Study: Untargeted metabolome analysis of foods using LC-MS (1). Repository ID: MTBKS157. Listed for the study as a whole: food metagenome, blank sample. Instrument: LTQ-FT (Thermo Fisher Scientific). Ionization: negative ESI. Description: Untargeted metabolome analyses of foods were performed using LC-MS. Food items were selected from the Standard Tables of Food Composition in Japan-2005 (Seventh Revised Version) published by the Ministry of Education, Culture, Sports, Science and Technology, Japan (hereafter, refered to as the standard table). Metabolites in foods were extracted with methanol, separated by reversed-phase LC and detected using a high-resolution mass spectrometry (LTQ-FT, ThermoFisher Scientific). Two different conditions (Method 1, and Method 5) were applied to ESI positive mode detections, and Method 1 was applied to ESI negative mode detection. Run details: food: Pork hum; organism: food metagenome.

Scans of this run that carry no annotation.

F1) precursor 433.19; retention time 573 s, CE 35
strong (>30%): 224.09 416.31 415.28 417.22 225.13 208.13
medium (5-30%): 153.98 207.05 296.20 371.34 136.04 209.13
weak (<5%): 155.06 189.84 297.16 372.38 163.05 226.20 206.14 164.06 179.19

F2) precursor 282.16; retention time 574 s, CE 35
strong (>30%): 145.04 220.22 264.20 238.25
medium (5-30%): 154.02 239.27 236.03
weak (<5%): 108.00 184.10

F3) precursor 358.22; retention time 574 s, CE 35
strong (>30%): 341.26 316.22
medium (5-30%): 212.13 145.09 170.10 195.02 322.11 272.41 240.87 339.88 289.19
weak (<5%): 312.08 182.91 338.35 314.51 341.93 221.40

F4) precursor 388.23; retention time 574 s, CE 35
strong (>30%): 370.23
medium (5-30%): 358.33 353.24 371.30 242.09 225.16 200.10 346.38
weak (<5%): 145.11 301.42 169.93 341.20 283.40 212.29

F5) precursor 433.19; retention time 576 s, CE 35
strong (>30%): 224.04 416.24 415.27
medium (5-30%): 208.14 154.01 207.14 225.15 296.31 371.26 189.92
weak (<5%): 135.96 398.24 178.95 164.07 153.04 206.11 163.18

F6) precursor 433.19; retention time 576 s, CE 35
strong (>30%): 224.09 416.23 415.28
medium (5-30%): 208.09 417.31 154.02 225.12 207.20 296.20 135.95 371.16 209.12
weak (<5%): 190.03 163.10 206.13 372.37 164.08 155.08 153.09 398.38 179.07 362.15

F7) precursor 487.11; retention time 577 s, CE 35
strong (>30%): 458.23 469.24 470.24
medium (5-30%): 443.44 414.02 468.14 459.16 278.13 440.24 444.30 426.31 372.03
weak (<5%): 247.25 341.49 416.30 185.07 408.13 250.11 258.06 385.10 354.12 452.21 240.44 387.11 415.21 450.29 340.53 258.86

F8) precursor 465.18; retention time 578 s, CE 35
strong (>30%): 225.12
medium (5-30%): 239.08 154.07 446.80 196.01 195.03 448.33
weak (<5%): 447.48 429.25 419.37 305.12 286.27 168.15 403.27 442.51 373.14 391.07

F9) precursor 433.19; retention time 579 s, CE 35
strong (>30%): 224.13 415.24 416.33
medium (5-30%): 208.14 153.98 207.09 296.28 225.23 371.31 135.91 206.25
weak (<5%): 190.10 179.09 417.36 152.95 162.96 164.10 398.11 389.19 362.37 146.11

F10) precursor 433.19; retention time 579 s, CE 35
strong (>30%): 224.12 416.24 415.26 208.06
medium (5-30%): 225.19 417.29 154.02 296.19 207.07 371.21 135.97 190.03 163.02
weak (<5%): 153.02 209.16 155.04 206.29 362.30 146.06 226.13 398.20 179.12 137.03

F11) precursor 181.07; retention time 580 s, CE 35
strong (>30%): 162.99 100.89 118.95 88.87
medium (5-30%): 130.94 113.01 149.01 142.91 114.83 70.91 58.86 72.94 160.99 84.96 87.02
weak (<5%): 97.00 102.98 127.02 136.81 144.94 120.97 124.98

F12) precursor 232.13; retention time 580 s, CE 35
strong (>30%): 202.07
weak (<5%): 214.20

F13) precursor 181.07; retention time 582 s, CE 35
strong (>30%): 100.86 162.99 88.90 118.97
medium (5-30%): 112.90 130.93 143.03 70.92 148.97 58.86 114.89 160.85 72.87 84.97 86.75 96.92 102.89
weak (<5%): 127.16 106.41

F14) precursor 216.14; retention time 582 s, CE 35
strong (>30%): 145.01
medium (5-30%): 172.16

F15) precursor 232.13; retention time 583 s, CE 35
strong (>30%): 202.09
weak (<5%): 214.23

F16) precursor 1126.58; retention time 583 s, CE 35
strong (>30%): 1108.65
medium (5-30%): 1109.79 1011.63 1091.53 1090.39 440.17 569.61 927.37 384.50
weak (<5%): 679.53 1081.99 891.54 976.11 1046.46 909.77 1073.29 808.52 997.54 994.48 684.65 978.52

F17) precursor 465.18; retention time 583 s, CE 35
strong (>30%): 225.08
medium (5-30%): 239.21 429.16 154.04 402.56 447.26 389.86
weak (<5%): 419.06 167.98 374.07 377.82 163.19 207.19 374.85 350.92 448.13 195.29 261.01

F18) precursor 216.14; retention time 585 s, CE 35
strong (>30%): 145.08
medium (5-30%): 172.11

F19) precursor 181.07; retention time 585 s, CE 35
strong (>30%): 162.98 100.91 88.85 118.88
medium (5-30%): 130.99 72.95 112.87 143.04 70.96 114.89 160.85 149.02 58.88 84.99
weak (<5%): 96.89 86.86 82.99 136.88 144.99

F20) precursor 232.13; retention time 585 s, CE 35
strong (>30%): 202.17
weak (<5%): 214.11

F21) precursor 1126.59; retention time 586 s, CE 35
strong (>30%): 1108.63 1109.63
medium (5-30%): 1011.47 1091.64 1110.27 994.25 927.78 440.52
weak (<5%): 1049.07 909.61 569.46 1038.55 1090.41 684.22 1064.35 936.76 808.38 868.57 975.85 1081.91

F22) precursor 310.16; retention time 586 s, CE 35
strong (>30%): 268.24 250.19 173.12
medium (5-30%): 293.32 292.28 131.04 248.25 275.22
weak (<5%): 224.10 231.25 224.99 266.07 154.09 279.94

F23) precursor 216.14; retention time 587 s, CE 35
strong (>30%): 144.99
medium (5-30%): 172.10
weak (<5%): 143.10

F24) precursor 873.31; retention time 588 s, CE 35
strong (>30%): 369.37 351.22 813.44 309.08
medium (5-30%): 855.77 267.17 655.11 854.98 349.08 323.47 829.47 290.81

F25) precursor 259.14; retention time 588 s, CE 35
strong (>30%): 241.11 242.17
medium (5-30%): 145.04
weak (<5%): 215.05 112.98 225.30

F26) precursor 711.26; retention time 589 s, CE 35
strong (>30%): 369.22 351.23
medium (5-30%): 309.05 267.11 664.80 441.31 655.72 692.85
weak (<5%): 646.46 493.04 581.89 423.29 235.86 303.10 531.35 641.93 208.16 291.20 225.38 693.51 595.57 333.36 381.28

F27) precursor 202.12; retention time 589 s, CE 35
strong (>30%): 144.99 131.02 158.19
medium (5-30%): 73.86

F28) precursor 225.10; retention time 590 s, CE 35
strong (>30%): 153.99 162.99
medium (5-30%): 207.01
weak (<5%): 87.99 109.97 181.13

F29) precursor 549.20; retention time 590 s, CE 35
strong (>30%): 369.20 351.18
medium (5-30%): 309.23 208.08 225.09
weak (<5%): 267.16 530.49 333.14

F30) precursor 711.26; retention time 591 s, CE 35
strong (>30%): 369.34 351.21 309.26
medium (5-30%): 208.23 651.50 621.50 456.44 225.20 549.55 267.02 669.63
weak (<5%): 531.48 492.18 693.22 333.27 603.63 666.44
